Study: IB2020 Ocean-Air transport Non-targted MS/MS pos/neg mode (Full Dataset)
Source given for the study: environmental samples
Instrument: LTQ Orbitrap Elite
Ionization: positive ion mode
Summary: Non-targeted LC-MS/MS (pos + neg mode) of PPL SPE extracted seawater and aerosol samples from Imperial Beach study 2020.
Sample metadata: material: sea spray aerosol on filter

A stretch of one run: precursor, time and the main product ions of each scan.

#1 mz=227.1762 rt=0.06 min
94.017=2%
100.112=60%
100.916=2%
110.942=2%
125.096=2%
130.829=2%
158.838=2%
160.105=2%
162.871=2%
168.077=2%
171.046=3%
183.081=3%
199.074=4%
200.193=2%
204.790=2%
209.164=42%
216.934=2%
227.175=100%

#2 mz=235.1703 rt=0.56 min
50.945=52%
60.956=67%
67.961=71%
68.095=70%
95.907=71%
99.960=55%
100.986=63%
132.128=58%
137.150=55%
151.039=100%
180.964=94%
209.912=57%
228.984=64%

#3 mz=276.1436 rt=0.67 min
82.080=38%
108.144=32%
113.917=34%
165.942=43%
174.865=42%
261.981=100%

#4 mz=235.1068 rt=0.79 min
111.053=18%
113.964=3%
131.974=4%
151.038=49%
175.076=2%
175.112=2%
175.148=2%
177.128=2%
179.107=2%
189.091=2%
189.127=2%
193.086=2%
193.123=2%
207.101=2%
217.084=3%
217.123=3%
217.158=4%
235.106=100%

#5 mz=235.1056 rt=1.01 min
111.053=17%
151.039=53%
159.117=2%
163.028=2%
175.076=2%
175.112=2%
175.148=2%
189.091=2%
189.128=2%
193.123=2%
207.053=9%
207.101=2%
217.014=2%
217.084=3%
217.122=4%
217.158=3%
225.065=2%
235.107=100%

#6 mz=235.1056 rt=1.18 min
111.053=19%
151.039=53%
161.131=2%
175.075=3%
175.110=2%
175.147=2%
177.090=2%
179.105=2%
189.090=2%
189.126=3%
193.084=2%
193.121=2%
207.100=2%
217.010=1%
217.085=2%
217.122=3%
217.158=4%
235.105=100%

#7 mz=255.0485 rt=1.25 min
56.998=4%
63.063=3%
67.002=3%
80.934=3%
84.878=3%
116.965=6%
136.046=5%
149.993=4%
165.052=7%
185.095=3%
205.921=4%
211.057=4%
237.074=10%
237.183=4%
255.046=100%

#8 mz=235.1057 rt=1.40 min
111.053=16%
147.117=2%
151.039=43%
151.074=2%
159.117=1%
175.075=2%
175.111=3%
175.147=2%
189.055=2%
189.091=2%
189.127=1%
189.164=2%
193.086=2%
207.101=2%
217.086=1%
217.122=2%
217.158=3%
235.106=100%

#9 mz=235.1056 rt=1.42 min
111.053=17%
119.085=1%
133.100=2%
151.039=49%
175.074=2%
175.110=2%
175.147=2%
179.105=2%
189.089=2%
189.126=1%
189.162=2%
193.084=2%
193.121=1%
217.013=3%
217.085=2%
217.121=2%
217.158=3%
235.104=100%

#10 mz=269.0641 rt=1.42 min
52.080=2%
71.072=2%
93.906=2%
107.123=2%
133.973=2%
166.884=2%
179.067=4%
197.832=2%
200.151=2%
209.041=2%
225.072=4%
227.144=3%
241.156=2%
251.052=10%
251.144=4%
269.062=100%

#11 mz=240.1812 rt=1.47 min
89.059=37%
90.928=21%
133.085=48%
146.980=21%
147.962=23%
165.053=22%
169.874=20%
183.925=22%
194.080=38%
195.124=92%
196.133=100%
222.038=35%
222.075=26%
222.113=47%
222.148=27%

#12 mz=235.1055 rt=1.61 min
111.053=17%
147.080=2%
147.116=2%
151.039=49%
161.095=2%
175.111=3%
175.148=2%
189.054=2%
189.090=2%
189.127=2%
193.122=2%
207.101=2%
217.012=2%
217.049=1%
217.085=3%
217.122=2%
217.160=3%
235.105=100%

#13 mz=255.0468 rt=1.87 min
94.898=2%
99.917=2%
149.060=3%
151.036=4%
167.031=2%
167.069=3%
177.055=4%
179.030=2%
181.855=2%
189.995=2%
191.070=3%
193.084=5%
209.081=5%
219.065=4%
219.101=2%
226.114=2%
237.072=16%
255.047=100%

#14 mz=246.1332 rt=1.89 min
62.949=28%
98.912=32%
121.928=28%
137.861=33%
146.996=34%
160.181=30%
183.065=100%
184.133=35%
191.915=28%
193.119=31%
211.060=35%
216.224=31%
223.008=37%
229.070=87%

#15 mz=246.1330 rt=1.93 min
53.083=35%
65.890=37%
115.049=39%
143.070=40%
168.798=37%
183.064=100%
184.132=92%
193.137=45%
229.070=97%

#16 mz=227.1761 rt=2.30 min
85.028=1%
99.043=2%
100.112=50%
121.064=2%
139.073=1%
149.058=2%
163.075=5%
165.088=2%
167.070=8%
171.078=2%
181.085=8%
191.068=3%
195.063=1%
199.074=3%
199.110=1%
209.080=8%
209.164=34%
227.175=100%

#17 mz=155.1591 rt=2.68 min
91.054=16%
92.060=27%
93.066=1%
95.049=1%
109.065=2%
113.963=1%
121.098=74%
127.075=1%
130.010=2%
131.974=1%
137.059=1%
155.159=100%

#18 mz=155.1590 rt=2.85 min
91.054=16%
92.060=26%
93.066=1%
95.049=1%
109.064=2%
113.963=1%
121.098=72%
127.075=1%
131.974=2%
137.059=1%
155.159=100%

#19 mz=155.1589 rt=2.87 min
91.054=16%
92.060=25%
93.066=1%
95.049=1%
109.064=2%
113.963=1%
121.098=73%
127.075=1%
131.974=2%
137.060=1%
155.159=100%

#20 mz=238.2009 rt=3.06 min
62.070=30%
86.027=32%
105.026=33%
126.020=31%
137.913=36%
149.059=40%
153.017=31%
196.133=57%
197.176=33%
206.080=51%
220.061=76%
220.097=100%
220.169=54%

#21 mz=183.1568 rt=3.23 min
123.080=2%
131.085=1%
137.059=1%
137.096=3%
141.091=1%
165.091=5%
165.146=100%
183.157=7%

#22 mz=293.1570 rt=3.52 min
85.084=1%
105.033=3%
127.131=1%
153.110=2%
171.120=72%
275.147=5%
293.157=100%

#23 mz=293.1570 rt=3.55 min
105.033=3%
127.131=1%
153.110=2%
171.120=72%
275.089=1%
275.147=5%
293.157=100%

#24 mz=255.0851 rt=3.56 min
99.043=1%
127.075=1%
149.095=1%
155.070=1%
163.075=1%
177.091=1%
181.085=1%
191.106=2%
195.063=100%
209.080=2%
209.117=2%
213.073=2%
219.101=3%
223.058=2%
237.075=2%
237.111=3%
255.084=38%

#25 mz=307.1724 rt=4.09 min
85.084=1%
105.033=1%
153.110=1%
185.136=100%
275.146=2%
307.173=96%

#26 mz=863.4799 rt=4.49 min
863.478=100%

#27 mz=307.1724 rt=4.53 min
85.084=1%
105.033=1%
153.110=1%
185.136=100%
186.139=7%
275.146=1%
307.172=79%

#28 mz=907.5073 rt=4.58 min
64.892=1%
74.981=1%
114.041=1%
134.881=1%
152.845=1%
176.935=1%
204.190=1%
364.956=1%
475.580=1%
681.321=1%
907.506=100%

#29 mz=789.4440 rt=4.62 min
789.442=100%

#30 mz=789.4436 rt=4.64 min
789.442=100%

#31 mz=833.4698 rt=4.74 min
833.468=100%
833.602=3%
833.665=3%

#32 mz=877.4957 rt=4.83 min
877.494=100%
877.640=4%
877.707=4%

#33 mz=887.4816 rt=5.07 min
89.059=3%
133.168=3%
227.798=2%
303.359=2%
317.220=2%
321.680=2%
324.148=2%
360.420=2%
417.208=21%
435.218=15%
439.298=2%
475.250=25%
493.261=100%
533.292=3%
551.302=26%
691.255=2%
785.812=2%
887.483=31%

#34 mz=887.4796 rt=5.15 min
77.099=3%
117.949=3%
125.096=4%
207.211=3%
247.888=3%
292.091=3%
306.223=3%
329.001=4%
393.851=3%
417.209=22%
435.219=15%
437.665=3%
452.161=3%
475.251=16%
493.261=100%
551.303=48%
810.734=4%
887.481=35%

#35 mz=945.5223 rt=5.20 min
209.083=2%
323.857=2%
348.015=2%
435.217=4%
475.250=19%
493.260=36%
533.293=14%
551.302=16%
567.300=3%
568.633=2%
636.488=2%
818.173=2%
893.618=2%
915.846=2%
934.395=2%
937.530=3%
940.703=2%
945.520=100%

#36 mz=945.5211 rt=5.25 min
53.029=1%
61.965=1%
74.890=1%
144.008=1%
361.794=2%
361.838=2%
417.208=2%
435.218=5%
475.250=17%
476.250=3%
484.322=2%
493.260=37%
494.261=3%
533.290=13%
543.074=2%
551.301=17%
753.424=1%
945.520=100%

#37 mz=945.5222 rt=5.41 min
91.031=2%
170.932=2%
210.904=2%
241.145=2%
283.190=2%
417.210=9%
435.221=11%
475.249=41%
493.259=83%
494.263=4%
533.291=19%
551.301=86%
552.304=2%
565.098=2%
609.340=6%
692.323=2%
913.544=2%
945.519=100%

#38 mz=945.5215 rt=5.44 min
117.055=5%
124.918=2%
239.838=2%
246.914=3%
417.208=8%
435.219=10%
444.280=2%
462.568=2%
463.998=2%
475.249=40%
493.260=85%
533.290=18%
551.301=100%
580.589=2%
609.342=9%
655.823=2%
898.135=2%
945.520=83%

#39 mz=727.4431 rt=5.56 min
184.073=1%
727.442=100%

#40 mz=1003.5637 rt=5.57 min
130.855=3%
197.835=4%
278.063=3%
287.250=3%
416.000=3%
450.254=4%
475.251=8%
493.260=25%
494.263=4%
533.291=16%
551.301=31%
552.306=5%
591.335=4%
609.342=6%
672.102=3%
842.871=3%
851.646=3%
1003.563=100%

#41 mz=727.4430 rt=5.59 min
167.079=1%
727.442=100%

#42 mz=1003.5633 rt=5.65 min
146.194=2%
167.078=2%
214.052=2%
311.889=2%
475.248=10%
476.257=2%
493.260=25%
494.264=5%
533.292=19%
534.295=3%
551.302=30%
552.306=6%
591.330=5%
609.340=7%
610.352=2%
768.522=2%
934.000=2%
1003.562=100%

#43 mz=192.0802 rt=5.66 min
112.995=1%
136.084=2%
136.133=1%
143.834=1%
146.104=2%
164.079=3%
167.083=1%
167.978=1%
168.976=2%
169.064=28%
174.090=2%
174.135=2%
192.079=100%

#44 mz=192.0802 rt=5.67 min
115.999=2%
119.049=2%
152.054=4%
164.078=2%
164.106=2%
167.075=2%
168.977=2%
169.064=29%
174.090=2%
192.078=100%

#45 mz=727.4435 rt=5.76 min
184.073=1%
727.442=100%

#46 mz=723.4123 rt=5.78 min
59.944=1%
83.874=1%
129.115=1%
148.869=1%
165.922=1%
249.041=1%
267.197=1%
319.104=1%
427.937=1%
476.479=1%
500.098=1%
593.542=1%
620.341=1%
723.410=100%

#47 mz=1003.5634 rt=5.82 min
152.022=3%
252.065=2%
417.206=5%
475.250=23%
476.250=4%
493.260=47%
494.263=6%
533.291=31%
534.295=4%
551.301=86%
552.306=8%
555.548=2%
591.331=9%
609.342=36%
610.339=4%
881.426=2%
894.017=2%
1003.562=100%

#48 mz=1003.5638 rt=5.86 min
113.955=3%
127.121=2%
199.063=2%
230.137=2%
417.208=7%
435.215=2%
475.250=30%
493.260=50%
533.291=33%
534.287=4%
551.302=100%
552.302=6%
591.330=7%
609.344=41%
667.381=4%
688.832=2%
925.811=3%
1003.562=83%

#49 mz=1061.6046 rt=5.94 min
134.085=3%
152.849=3%
196.027=3%
220.755=3%
328.920=4%
367.952=3%
452.082=3%
492.368=3%
493.259=11%
533.289=17%
551.302=29%
577.848=4%
591.332=13%
609.341=15%
714.861=3%
738.703=3%
947.716=3%
1061.603=100%

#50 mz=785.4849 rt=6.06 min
184.072=1%
675.832=1%
785.483=100%

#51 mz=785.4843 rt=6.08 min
184.072=1%
785.484=100%

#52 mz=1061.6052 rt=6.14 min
152.025=3%
409.181=2%
475.250=8%
493.261=16%
533.292=17%
534.288=3%
551.302=40%
552.305=8%
591.330=10%
592.324=3%
609.344=23%
610.345=10%
634.310=2%
667.386=8%
700.756=2%
801.370=2%
986.767=2%
1061.604=100%

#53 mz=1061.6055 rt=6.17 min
475.247=9%
493.260=18%
494.260=3%
533.291=20%
534.285=5%
551.301=46%
552.302=10%
591.332=16%
609.343=35%
610.338=5%
649.365=4%
667.377=7%
668.377=3%
788.972=2%
804.954=2%
1061.603=100%

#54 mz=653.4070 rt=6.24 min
58.033=1%
63.911=1%
78.094=1%
80.963=1%
93.103=1%
97.892=1%
121.000=1%
184.073=12%
185.077=2%
304.221=1%
306.819=1%
322.144=1%
357.193=1%
379.895=1%
524.190=1%
636.215=1%
653.407=100%

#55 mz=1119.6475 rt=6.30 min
109.122=4%
152.847=4%
172.920=6%
261.075=4%
430.486=4%
439.651=6%
493.262=10%
533.291=14%
551.303=33%
552.312=4%
591.331=13%
609.344=28%
639.447=4%
649.363=11%
667.378=5%
683.802=4%
1004.057=4%
1119.647=100%

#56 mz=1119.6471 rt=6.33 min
186.130=4%
240.827=4%
245.193=4%
245.746=4%
259.159=4%
370.914=4%
417.095=5%
454.405=4%
459.865=4%
493.262=18%
533.286=13%
551.301=37%
552.298=7%
591.330=21%
609.344=25%
649.366=8%
667.373=9%
1119.645=100%

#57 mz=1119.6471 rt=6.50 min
235.965=3%
246.244=3%
300.874=3%
491.195=3%
493.258=13%
533.297=15%
534.290=4%
551.305=40%
552.303=7%
591.337=20%
592.331=5%
609.344=32%
610.343=10%
649.373=9%
667.385=17%
776.208=4%
956.011=3%
1119.643=100%

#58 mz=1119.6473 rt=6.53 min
143.146=4%
185.815=3%
229.135=3%
247.224=4%
493.256=10%
533.293=15%
551.302=35%
552.303=12%
553.299=4%
591.331=15%
609.342=45%
610.340=10%
649.365=9%
667.392=21%
668.380=6%
816.716=4%
999.365=4%
1119.646=100%

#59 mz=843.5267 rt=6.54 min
62.068=1%
76.038=1%
83.962=1%
212.056=1%
236.224=1%
303.186=1%
425.376=1%
461.720=1%
702.009=1%
750.938=1%
843.525=100%

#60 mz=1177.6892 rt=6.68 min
86.966=5%
90.890=4%
305.790=5%
336.865=4%
493.260=5%
533.287=10%
551.304=26%
552.295=7%
591.333=14%
592.331=6%
594.241=5%
609.342=31%
610.341=8%
649.365=8%
667.380=11%
709.072=5%
1117.030=6%
1177.685=100%
